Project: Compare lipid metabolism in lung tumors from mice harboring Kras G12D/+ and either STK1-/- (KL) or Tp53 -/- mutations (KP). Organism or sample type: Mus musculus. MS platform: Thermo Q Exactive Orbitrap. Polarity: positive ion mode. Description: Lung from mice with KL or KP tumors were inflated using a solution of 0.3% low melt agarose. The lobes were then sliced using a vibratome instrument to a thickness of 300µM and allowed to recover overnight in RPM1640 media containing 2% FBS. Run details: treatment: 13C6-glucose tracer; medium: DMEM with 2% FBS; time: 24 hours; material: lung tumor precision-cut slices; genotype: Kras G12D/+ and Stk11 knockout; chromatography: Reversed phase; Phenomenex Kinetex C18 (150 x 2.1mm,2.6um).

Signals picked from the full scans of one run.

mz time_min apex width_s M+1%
1303.292 15.08 1.4e6 5 57
671.715 15.08 1.1e6 6 -
1509.413 15.08 9.5e5 7 -
1555.395 15.09 1.8e6 7 -
609.637 15.11 1.2e6 7 -
610.641 15.11 8.1e5 7 -
1350.373 15.12 1.8e6 12 -
1353.372 15.12 1.9e6 10 -
556.530 15.13 7.4e6 7 38
1471.962 15.14 8.2e5 8 96
676.660 15.15 6.6e6 6 50
658.649 15.15 5.0e6 6 47
716.634 15.15 3.8e6 15 55
1351.374 15.15 2.1e6 13 111
565.555 15.15 2.0e6 7 -
1354.370 15.15 1.3e6 12 70
600.507 15.15 1.2e6 9 -
849.705 15.15 1.0e6 10 -
550.491 15.15 9.2e5 17 -
868.740 15.16 3.3e6 17 -
583.566 15.16 2.6e6 6 45
1467.007 15.16 2.1e6 7 92
1449.981 15.16 1.7e6 6 98
830.663 15.18 5.5e6 8 60
846.695 15.18 4.0e6 10 -
566.559 15.18 8.4e5 6 -
872.750 15.19 1.3e6 22 -
620.634 15.19 1.3e6 7 45
718.634 15.19 1.2e6 8 -
1040.770 15.19 9.5e5 9 64
844.688 15.19 8.2e5 15 -
847.698 15.20 1.9e6 11 -
535.508 15.20 1.0e6 20 -
859.795 15.21 1.2e6 12 24
832.775 15.22 6.0e6 18 -
808.776 15.22 4.9e6 20 -
837.729 15.22 1.4e6 9 -
834.782 15.22 1.1e6 16 -
920.311 15.22 9.7e5 6 -
875.745 15.23 1.4e6 6 -
674.608 15.23 1.4e6 8 46
676.625 15.23 1.1e6 6 -
697.608 15.23 9.2e5 8 42
988.924 15.24 1.3e6 41 -
921.311 15.24 9.4e5 5 67
840.707 15.25 1.0e6 7 74
694.598 15.25 8.8e5 8 48
791.749 15.25 8.0e5 10 -
924.704 15.26 1.2e6 11 59
1026.849 15.26 8.4e5 21 -
847.740 15.26 2.7e6 25 -
903.741 15.27 4.8e6 17 -
809.779 15.27 2.8e6 19 31
610.575 15.29 8.0e5 6 -
607.566 15.30 8.3e6 7 42
642.603 15.30 5.1e6 7 45
919.717 15.30 1.2e6 15 -
866.724 15.31 3.4e6 15 58
904.744 15.31 3.3e6 17 -
647.459 15.31 1.6e6 6 54
647.558 15.31 8.5e5 7 36
833.779 15.32 3.6e6 19 -
950.720 15.32 1.2e6 13 68
869.734 15.32 5.6e6 13 -
952.777 15.33 1.4e6 15 78
1736.574 15.33 1.1e6 14 -
920.719 15.33 8.4e5 16 -
782.463 15.33 8.1e5 6 -
898.735 15.34 2.1e6 13 -
659.653 15.34 1.2e6 7 43
638.663 15.34 1.2e6 8 45
942.754 15.35 8.7e6 10 67
538.528 15.35 1.8e6 21 -
810.754 15.35 9.9e5 18 64
887.746 15.36 5.2e6 23 69
661.599 15.36 4.3e6 6 43
660.596 15.36 2.7e6 6 -
781.460 15.36 2.1e6 6 -
778.743 15.36 1.7e6 34 -
960.802 15.36 1.2e6 46 -
1735.570 15.36 9.7e5 15 -
583.566 15.37 6.3e6 5 36
600.592 15.37 5.8e6 6 40
659.593 15.37 3.7e6 7 -
656.582 15.37 2.8e6 7 56
906.812 15.37 2.3e6 19 63
605.549 15.37 1.3e6 7 34
565.555 15.38 7.5e6 6 36
699.678 15.38 2.9e6 15 50
944.760 15.38 2.8e6 13 -
865.765 15.38 2.5e6 19 -
537.524 15.39 4.5e6 21 -
897.731 15.39 2.9e6 17 -
579.535 15.39 1.7e6 28 38
784.734 15.39 1.1e6 10 -
790.694 15.39 9.3e5 10 55
576.507 15.39 1.3e6 26 -
918.823 15.39 1.2e6 24 76
609.524 15.39 9.0e5 18 -
866.767 15.42 1.4e6 22 -
